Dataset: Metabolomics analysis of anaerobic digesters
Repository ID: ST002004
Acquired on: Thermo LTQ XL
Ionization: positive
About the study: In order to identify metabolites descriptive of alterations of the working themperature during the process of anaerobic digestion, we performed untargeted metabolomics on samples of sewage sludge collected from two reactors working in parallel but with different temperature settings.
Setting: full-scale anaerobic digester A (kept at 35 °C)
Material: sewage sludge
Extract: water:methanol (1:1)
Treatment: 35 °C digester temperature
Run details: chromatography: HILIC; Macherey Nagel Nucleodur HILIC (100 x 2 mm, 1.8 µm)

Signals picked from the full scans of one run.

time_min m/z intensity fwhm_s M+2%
4.20 69.044 3.7e5 8 -
4.20 164.110 1.5e5 67 -
4.20 138.049 7.0e4 28 -
4.25 165.113 9.6e3 17 -
4.27 79.989 2.8e5 4 -
4.27 344.227 9.3e4 90 -
4.27 199.038 1.1e4 37 -
4.31 79.989 2.6e5 6 -
4.33 130.159 1.0e5 25 -
4.33 327.201 1.5e4 47 -
4.34 111.066 1.3e4 19 -
4.34 231.170 1.0e4 31 -
4.38 114.091 1.4e4 24 -
4.42 79.989 3.1e5 8 -
4.42 288.117 8.3e3 13 -
4.44 59.060 1.2e5 22 -
4.44 126.066 1.2e4 15 -
4.45 60.044 2.8e5 22 -
4.45 286.105 8.5e3 18 -
4.50 164.110 1.8e5 18 -
4.50 179.040 9.4e3 10 -
4.52 179.972 1.7e4 92 -
4.52 269.107 1.3e4 15 -
4.53 137.049 1.7e4 6 -
4.55 244.191 2.9e5 5 -
4.55 226.180 7.4e4 5 -
4.55 287.117 6.7e4 79 -
4.56 130.159 1.1e5 48 -
4.58 74.096 1.1e5 7 -
4.58 377.145 3.2e4 58 -
4.58 286.120 1.3e4 7 -
4.60 69.044 3.4e5 6 -
4.61 177.032 2.2e4 35 -
4.61 268.098 1.5e4 10 -
4.63 69.044 3.3e5 8 -
4.64 79.989 2.6e5 5 -
4.64 139.050 2.4e5 6 -
4.64 74.096 1.3e5 20 -
4.66 286.107 9.1e3 24 -
4.67 137.043 1.8e4 13 -
